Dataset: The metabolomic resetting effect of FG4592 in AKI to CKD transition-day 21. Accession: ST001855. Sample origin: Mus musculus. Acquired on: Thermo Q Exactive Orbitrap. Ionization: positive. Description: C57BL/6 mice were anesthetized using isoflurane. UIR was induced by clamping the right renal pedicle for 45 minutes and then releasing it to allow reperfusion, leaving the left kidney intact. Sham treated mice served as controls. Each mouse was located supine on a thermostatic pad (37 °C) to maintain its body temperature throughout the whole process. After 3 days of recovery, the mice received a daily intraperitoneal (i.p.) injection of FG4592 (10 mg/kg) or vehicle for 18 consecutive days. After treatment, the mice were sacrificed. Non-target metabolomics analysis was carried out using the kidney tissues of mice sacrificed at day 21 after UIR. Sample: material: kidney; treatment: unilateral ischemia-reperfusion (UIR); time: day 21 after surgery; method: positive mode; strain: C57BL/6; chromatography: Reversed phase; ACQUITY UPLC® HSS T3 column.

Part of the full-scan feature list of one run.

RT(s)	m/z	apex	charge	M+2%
63	102.1	1.0e6	-	-
63	115.0	8.5e5	-	-
63	107.1	4.7e5	-	-
63	249.1	2.4e5	-	-
63	182.1	2.1e5	-	-
64	143.0	1.4e6	-	-
64	123.1	1.3e6	-	-
64	203.2	8.2e5	-	-
64	194.1	7.1e5	-	-
64	93.6	3.0e5	-	-
64	135.0	2.3e5	-	-
64	139.1	1.5e5	-	-
66	142.0	2.5e6	-	-
66	155.0	1.8e6	-	-
66	129.1	1.6e6	-	-
66	132.0	1.4e6	-	-
66	112.1	5.8e5	-	-
66	174.1	2.3e5	-	-
66	174.1	2.3e5	-	-
67	143.0	1.3e6	-	-
67	115.0	7.7e5	-	-
67	119.1	5.9e5	-	-
67	224.1	5.4e5	-	-
67	125.1	2.7e5	-	-
67	187.1	2.7e5	-	-
67	179.1	2.3e5	-	-
67	140.0	2.2e5	-	-
67	145.6	2.0e5	-	-
67	173.0	1.9e5	-	-
68	90.5	1.2e6	-	-
68	201.0	6.8e5	1	-
68	137.1	4.0e5	-	-
68	155.1	2.5e5	-	-
68	302.1	2.0e5	-	-
70	164.1	9.5e5	-	-
70	194.1	6.9e5	-	-
70	138.1	5.2e5	-	-
70	142.0	2.8e5	-	-
70	139.0	2.5e5	-	-
71	103.0	2.7e6	-	-
71	219.0	2.5e6	-	-
71	98.0	2.5e6	-	-
71	192.1	2.3e6	-	-
71	83.0	2.3e6	-	-
71	124.0	2.2e6	1	9
71	83.5	2.1e6	-	-
71	95.0	2.0e6	-	-
71	129.0	1.9e6	-	-
71	244.0	1.9e6	-	-
71	121.0	1.8e6	-	-
71	243.0	1.8e6	-	-
71	94.5	1.7e6	-	-
71	240.0	1.6e6	-	-
71	235.0	1.5e6	-	-
71	87.0	1.5e6	-	-
71	162.0	1.5e6	-	-
71	85.0	1.4e6	-	-
71	147.0	1.4e6	1	13
71	156.0	1.3e6	1	-
71	224.0	1.3e6	1	-
71	88.0	1.3e6	-	-
71	101.0	1.3e6	-	-
71	185.0	1.3e6	-	-
71	94.5	1.2e6	-	-
71	171.0	1.2e6	-	-
71	124.0	1.2e6	-	-
71	139.0	1.2e6	-	-
71	174.0	1.1e6	-	-
71	217.0	1.0e6	-	-
71	281.1	9.7e5	1	-
71	91.0	9.5e5	-	-
71	116.0	9.4e5	-	-
71	133.0	7.4e5	-	-
71	221.1	7.3e5	-	-
71	186.1	7.3e5	-	-
71	209.1	5.9e5	-	-
71	147.1	5.8e5	-	-
71	365.1	5.0e5	-	-
71	138.1	4.6e5	-	-
71	168.0	4.6e5	-	-
71	347.1	4.5e5	-	-
71	197.0	4.4e5	-	-
71	111.5	4.2e5	-	-
71	208.0	4.2e5	-	-
71	308.2	4.1e5	-	-
71	304.1	3.9e5	-	-
71	136.0	3.7e5	-	-
71	147.0	3.7e5	-	-
71	209.1	3.5e5	-	-
71	232.9	3.4e5	-	-
71	127.0	3.4e5	-	-
71	147.0	3.2e5	-	-
71	108.5	2.9e5	-	-
71	156.1	2.9e5	-	-
71	92.5	2.8e5	-	-
71	195.0	2.6e5	-	-
71	231.0	2.6e5	-	-
71	173.1	2.5e5	-	-
71	138.1	2.3e5	-	-
71	115.1	2.2e5	-	-
71	224.9	2.2e5	-	-
71	251.0	2.0e5	-	-
71	162.1	2.0e5	-	-
72	171.1	1.9e6	-	-
72	111.0	1.3e6	-	-
72	164.1	9.9e5	-	-
72	199.2	8.3e5	1	-
72	149.9	6.6e5	-	-
72	147.1	5.0e5	-	-
72	221.2	4.5e5	-	-
72	199.2	4.3e5	-	-
72	88.0	3.0e5	-	-
74	150.0	2.1e6	1	21
74	183.0	1.9e6	-	-
74	160.0	1.5e6	-	-
74	152.0	1.5e6	-	-
74	113.0	1.5e6	-	-
74	129.0	1.4e6	-	-
74	141.1	1.2e6	-	-
74	147.1	1.1e6	-	-
74	84.0	9.2e5	-	-
74	126.1	8.8e5	-	-
74	215.1	7.9e5	-	-
74	166.1	5.6e5	-	-
74	187.1	5.4e5	-	-
74	172.0	5.2e5	-	-
74	132.1	4.8e5	-	-
74	121.1	3.4e5	-	-
74	180.1	3.3e5	-	-
74	235.2	2.4e5	-	-
75	132.1	2.0e6	-	-
75	137.0	1.8e6	-	-
75	127.1	9.4e5	-	-
75	215.1	9.3e5	-	-
75	161.1	7.1e5	-	-
75	186.1	5.7e5	-	-
75	129.1	4.9e5	-	-
75	83.1	4.4e5	-	-
75	310.1	3.5e5	-	-
75	190.1	3.4e5	-	-
75	156.1	2.3e5	-	-
75	141.1	2.0e5	-	-
77	129.1	2.5e6	1	-
77	325.2	2.3e6	-	-
77	163.1	2.1e6	-	-
77	84.1	1.7e6	-	-
77	239.1	1.2e6	-	-
77	115.1	9.2e5	1	-
77	295.0	8.0e5	-	-
77	148.1	7.2e5	-	-
77	155.1	6.2e5	-	-
77	249.1	6.1e5	-	-
77	177.0	3.7e5	-	-
78	159.0	1.9e6	-	-
78	223.0	1.5e6	-	-
78	359.0	1.2e6	-	-
78	156.0	1.1e6	-	-
78	343.0	8.8e5	-	-
78	275.1	8.5e5	-	-
78	193.0	6.4e5	-	-
78	185.1	6.2e5	-	-
78	331.1	4.1e5	-	-
78	193.1	3.2e5	-	-
80	310.9	2.4e6	-	-
80	170.1	2.3e6	-	-
80	178.1	1.5e6	-	-
80	239.2	1.2e6	-	-
80	510.8	1.2e6	-	-
80	200.0	1.1e6	-	-
80	192.9	9.4e5	-	-
80	232.0	7.4e5	-	-
80	219.1	7.0e5	-	-
80	194.0	6.8e5	-	-
80	362.9	6.6e5	-	-
80	138.0	6.5e5	-	-
80	255.1	4.4e5	-	-
80	161.1	4.4e5	-	-
80	360.9	3.8e5	-	-
80	429.2	3.3e5	-	-
80	413.3	2.3e5	-	-
80	375.1	2.2e5	-	-
81	219.1	2.3e6	-	-
81	212.1	8.2e5	-	-
81	218.1	5.9e5	-	-
81	281.1	4.7e5	-	-
81	276.0	4.7e5	-	-
81	179.1	3.9e5	-	-
81	229.1	3.7e5	-	-
81	196.1	2.7e5	-	-
83	127.0	2.7e6	-	-
83	206.1	2.6e6	-	-
83	170.1	2.5e6	-	-
83	128.1	2.1e6	1	-
83	205.1	1.2e6	-	-
83	162.1	1.2e6	-	-
83	237.2	1.1e6	-	-
83	246.1	1.0e6	-	-
83	309.2	9.2e5	-	-
83	136.0	7.5e5	-	-
83	223.1	6.7e5	-	-
83	186.0	5.9e5	-	-
83	124.1	5.7e5	-	-
83	194.1	3.9e5	-	-
83	182.0	3.6e5	-	-
83	188.1	2.6e5	-	-
84	176.1	2.3e6	1	12
84	219.1	1.9e6	-	-
84	285.1	1.9e6	1	-
84	205.1	1.8e6	-	-
84	384.1	1.8e6	-	-
84	323.1	1.8e6	-	-
84	284.1	8.8e5	-	-
84	274.1	8.4e5	-	-
84	127.0	7.2e5	-	-
84	219.0	6.9e5	-	-
84	198.1	4.8e5	-	-
84	228.1	4.4e5	-	-
84	268.1	4.3e5	-	-
84	157.1	2.6e5	-	-
85	201.1	2.0e6	-	-
85	392.1	1.6e6	-	-
85	105.1	1.4e6	-	-
85	87.0	1.3e6	-	-
85	221.1	1.2e6	-	-
85	134.1	1.1e6	-	-
85	123.1	1.0e6	-	-
85	194.1	9.4e5	-	-
85	481.0	8.1e5	-	-
85	271.1	7.4e5	-	-
85	332.1	7.0e5	-	-
85	243.2	6.2e5	-	-
85	199.2	5.6e5	-	-
85	277.1	4.5e5	-	-
85	575.1	4.3e5	-	-
86	231.1	2.5e6	-	-
86	216.1	2.4e6	-	-
86	304.1	1.8e6	-	-
86	309.1	1.6e6	-	-
86	272.1	1.5e6	-	-
86	202.1	1.4e6	-	-
86	125.0	1.1e6	-	-
86	208.1	1.1e6	-	-
86	287.2	9.1e5	-	-
86	107.1	6.5e5	-	-
86	252.0	5.9e5	-	-
86	523.0	5.5e5	-	-
86	83.1	4.9e5	-	-
86	539.0	4.6e5	-	-
86	99.1	4.1e5	-	-
86	779.2	1.6e5	-	-
87	245.1	2.1e6	-	-
87	160.1	2.0e6	1	-
87	175.1	1.5e6	-	-
87	114.0	6.2e5	-	-
87	345.1	5.8e5	-	-
87	108.0	5.5e5	-	-
87	92.7	5.5e5	-	-
87	277.1	5.0e5	-	-
87	378.1	2.9e5	-	-
87	414.1	2.6e5	-	-
89	178.1	2.5e6	-	-
89	142.0	2.4e6	-	-
89	296.1	2.1e6	-	-
89	278.1	1.9e6	1	-
89	160.1	1.6e6	1	-
89	192.1	1.6e6	-	-
89	408.1	1.6e6	-	-
89	191.1	1.6e6	-	-
89	113.0	1.5e6	-	-
89	262.1	1.5e6	-	-
89	282.1	1.4e6	-	-
89	87.0	1.2e6	-	-
89	172.1	1.1e6	-	-
89	171.1	9.4e5	-	-
89	234.1	8.8e5	-	-
89	166.1	8.7e5	-	-
89	127.0	6.9e5	-	-
89	92.7	5.4e5	-	-
89	109.0	5.4e5	-	-
89	264.0	4.0e5	-	-
89	371.1	2.4e5	-	-
90	375.1	2.4e6	-	-
90	152.1	2.4e6	-	-
90	137.1	2.0e6	-	-
90	405.1	1.4e6	-	-
90	326.0	1.2e6	-	-
90	168.1	1.1e6	-	-
90	115.0	1.1e6	-	-
90	131.0	1.1e6	-	-
90	348.1	9.3e5	-	-
90	190.1	8.5e5	-	-
90	124.0	8.3e5	-	-
90	284.0	6.9e5	-	-
90	199.2	6.4e5	-	-
90	103.0	5.7e5	-	-
90	323.1	3.7e5	-	-
90	340.1	1.6e5	-	-
91	131.1	2.6e6	-	-
91	240.1	2.6e6	-	-
91	187.1	2.6e6	-	-
91	228.1	2.0e6	-	-
91	143.0	1.6e6	-	-
91	117.0	1.4e6	-	-
91	113.0	1.3e6	-	-
91	323.1	9.7e5	-	-
91	138.1	8.8e5	-	-
91	170.0	7.1e5	-	-
91	148.1	7.1e5	-	-
91	85.0	6.3e5	-	-
91	225.0	6.1e5	-	-
91	107.1	5.5e5	-	-
91	97.0	3.7e5	-	-
93	210.0	2.7e6	-	-
93	282.1	2.5e6	-	-
93	198.0	1.9e6	-	-
93	326.1	1.6e6	-	-
93	255.1	1.2e6	-	-
93	296.1	8.6e5	-	-
93	290.1	8.6e5	-	-
93	264.1	7.9e5	-	-
93	308.1	6.1e5	-	-
93	173.0	5.3e5	-	-
93	223.0	5.1e5	-	-
93	279.1	5.0e5	-	-
93	235.0	4.5e5	-	-
93	111.0	2.7e5	-	-
93	181.1	2.0e5	-	-
94	196.1	2.6e6	1	27
94	120.1	2.4e6	-	-
94	250.1	2.3e6	-	-
94	324.1	2.1e6	-	-
94	174.1	1.5e6	-	-
94	266.1	1.4e6	-	-
94	266.1	1.3e6	-	-
94	114.1	1.2e6	-	-
94	247.1	9.0e5	-	-
94	156.1	8.1e5	-	-
94	562.2	4.1e5	-	-
94	278.1	4.1e5	-	-
94	142.1	4.0e5	-	-
94	154.0	3.9e5	-	-
94	248.1	3.2e5	-	-
95	205.1	2.6e6	1	-
95	150.0	2.0e6	-	-
95	179.0	1.9e6	-	-
95	171.1	1.7e6	1	-
95	189.1	1.6e6	-	-
95	155.0	9.9e5	-	-
95	158.1	8.6e5	-	-
95	175.1	8.5e5	-	-
95	199.1	7.7e5	-	-
95	129.1	6.9e5	-	-
95	160.1	6.3e5	-	-
95	327.1	6.1e5	-	-
95	182.0	4.8e5	-	-
95	191.1	4.3e5	-	-
95	137.1	3.7e5	-	-
95	125.1	3.6e5	-	-
95	246.1	2.3e5	-	-
95	305.0	2.3e5	-	-
97	137.0	2.4e6	-	-
97	192.1	1.7e6	-	-
97	159.1	1.6e6	-	-
97	184.1	1.5e6	-	-
97	274.1	1.5e6	-	-
97	176.1	1.2e6	-	-
97	202.1	1.2e6	-	-
97	158.1	1.0e6	-	-
97	199.1	9.7e5	-	-
97	229.1	9.5e5	-	-
97	262.1	9.1e5	-	-
97	111.1	7.8e5	-	-
97	214.1	7.4e5	-	-
97	256.1	4.9e5	-	-
97	193.0	4.8e5	-	-
97	140.1	4.6e5	-	-
97	142.1	3.9e5	-	-
97	332.1	3.8e5	-	-
97	306.1	3.8e5	-	-
97	157.1	3.4e5	-	-
97	195.1	3.1e5	-	-
98	222.1	2.5e6	1	20
98	394.2	2.0e6	-	-
98	152.1	1.9e6	1	20
98	428.2	1.7e6	-	-
98	128.1	1.6e6	-	-
98	246.1	1.5e6	-	-
98	186.1	1.4e6	1	-
98	276.1	1.4e6	-	-
98	120.1	1.1e6	-	-
98	169.1	1.0e6	-	-
98	199.2	8.3e5	1	-
98	163.1	8.2e5	-	-
98	199.1	7.9e5	1	-
98	337.2	7.5e5	-	-
98	187.0	6.4e5	-	-
98	129.1	5.6e5	-	-
98	161.1	4.7e5	-	-
98	98.1	4.4e5	-	-
98	93.1	4.3e5	-	-
